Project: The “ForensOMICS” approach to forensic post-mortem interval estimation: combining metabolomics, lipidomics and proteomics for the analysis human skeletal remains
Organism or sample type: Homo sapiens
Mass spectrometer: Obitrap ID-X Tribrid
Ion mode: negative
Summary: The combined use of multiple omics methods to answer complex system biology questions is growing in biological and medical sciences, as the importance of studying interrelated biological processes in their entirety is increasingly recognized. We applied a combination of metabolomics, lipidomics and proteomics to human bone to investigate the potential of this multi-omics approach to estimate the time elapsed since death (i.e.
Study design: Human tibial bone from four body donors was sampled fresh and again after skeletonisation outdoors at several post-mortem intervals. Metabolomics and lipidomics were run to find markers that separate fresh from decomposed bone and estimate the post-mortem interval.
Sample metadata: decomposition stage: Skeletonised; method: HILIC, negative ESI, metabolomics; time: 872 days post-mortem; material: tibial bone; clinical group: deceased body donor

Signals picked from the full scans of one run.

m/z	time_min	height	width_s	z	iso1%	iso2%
739.460	2.88	8.2e4	11	-	-	-
783.486	2.88	8.1e4	15	-	-	-
873.572	2.88	8.1e4	4	1	73	-
765.476	2.88	8.0e4	13	1	70	-
973.580	2.88	7.9e4	5	-	-	-
591.365	2.88	7.5e4	6	-	-	-
721.449	2.88	7.5e4	6	1	63	-
1026.671	2.88	7.4e4	13	-	-	-
671.429	2.88	7.3e4	21	-	-	-
1003.668	2.88	7.2e4	11	-	-	-
877.561	2.88	7.2e4	11	-	-	-
1104.969	2.88	7.2e4	5	-	-	-
883.648	2.88	7.1e4	6	-	-	-
615.409	2.88	7.0e4	6	-	-	-
618.351	2.88	7.0e4	14	-	-	-
713.440	2.88	6.6e4	18	-	-	-
714.442	2.88	6.5e4	14	-	-	-
411.268	2.88	6.4e4	10	-	-	-
753.548	2.88	6.3e4	11	-	-	-
591.461	2.88	6.1e4	11	-	-	-
779.491	2.88	6.0e4	10	-	-	-
749.518	2.88	6.0e4	17	-	-	-
438.287	2.88	5.9e4	11	-	-	-
572.343	2.88	5.9e4	14	-	-	-
768.491	2.88	5.6e4	16	-	-	-
777.513	2.88	5.6e4	4	-	-	-
671.471	2.88	5.0e4	10	-	-	-
647.427	2.88	5.0e4	8	-	-	-
555.351	2.88	4.8e4	10	-	-	-
441.279	2.88	4.8e4	9	-	-	-
786.501	2.88	4.8e4	11	-	-	-
842.605	2.88	4.7e4	10	-	-	-
912.605	2.88	4.7e4	8	-	-	-
990.693	2.88	4.7e4	6	-	-	-
791.528	2.88	4.5e4	5	-	-	-
580.383	2.89	8.4e4	6	-	-	-
541.372	2.89	5.2e4	11	-	-	-
773.487	2.89	5.2e4	15	-	-	-
467.372	2.89	4.9e4	8	-	-	-
379.177	2.89	4.7e4	5	-	-	-
570.399	2.90	2.0e5	9	1	42	-
716.457	2.91	1.7e5	8	-	-	-
559.383	2.91	1.5e5	10	-	-	-
644.400	2.91	1.2e5	6	-	-	-
587.388	2.91	9.1e4	9	-	-	-
549.354	2.91	7.7e4	8	-	-	-
900.604	2.91	6.6e4	7	-	-	-
747.464	2.91	6.2e4	9	-	-	-
547.179	2.91	6.2e4	5	-	-	-
775.534	2.91	5.7e4	24	-	-	-
903.579	2.91	5.6e4	15	-	-	-
760.484	2.91	4.3e4	9	-	-	-
360.266	2.92	2.5e5	5	1	37	26
744.489	2.92	1.5e5	12	1	43	-
509.328	2.92	7.8e4	5	-	-	-
756.453	2.92	4.5e4	15	-	-	-
700.465	2.93	2.6e5	11	-	-	-
739.533	2.93	1.3e5	13	1	57	-
576.373	2.93	9.4e4	9	-	-	-
1025.667	2.93	6.9e4	15	-	-	-
740.459	2.93	6.7e4	15	-	-	-
571.382	2.93	6.3e4	6	-	-	-
799.466	2.93	6.1e4	10	1	64	-
872.572	2.93	5.2e4	4	-	-	-
715.454	2.94	1.2e5	11	-	-	-
477.357	2.94	9.9e4	6	-	-	-
387.285	2.94	6.4e4	5	-	-	-
575.370	2.94	6.4e4	11	-	-	-
513.378	2.95	9.4e4	13	1	41	-
441.357	2.96	5.2e4	8	-	-	-
479.318	2.96	5.2e4	5	-	-	-
612.413	2.96	4.6e4	10	-	-	-
825.479	2.99	7.3e4	7	1	66	-
387.201	2.99	5.8e4	4	-	-	-
797.448	2.99	5.6e4	7	-	-	-
705.456	2.99	4.5e4	9	-	-	-
795.433	2.99	4.2e4	8	-	-	-
645.128	2.99	4.2e4	5	-	-	-
698.447	3.00	9.9e4	16	-	-	-
835.552	3.00	4.4e4	15	-	-	-
812.557	3.00	4.4e4	14	-	-	-
602.391	3.01	9.7e4	16	-	-	-
552.365	3.01	7.7e4	6	-	-	-
613.429	3.01	4.9e4	18	-	-	-
585.398	3.02	1.7e5	12	1	45	-
823.463	3.02	4.3e4	10	-	-	-
600.373	3.05	1.1e5	23	-	-	-
724.464	3.05	9.7e4	53	-	-	-
583.382	3.05	8.1e4	7	1	32	-
719.508	3.05	7.0e4	16	-	-	-
467.336	3.05	5.2e4	6	-	-	-
821.449	3.05	4.6e4	14	-	-	-
375.273	3.05	4.3e4	6	-	-	-
582.375	3.06	7.1e4	6	-	-	-
611.413	3.06	6.9e4	11	-	-	-
673.487	3.06	5.1e4	13	-	-	-
464.313	3.07	2.4e5	6	1	31	-
553.409	3.07	7.2e4	9	1	35	-
761.518	3.07	7.2e4	10	1	43	-
837.569	3.07	7.1e4	14	1	64	-
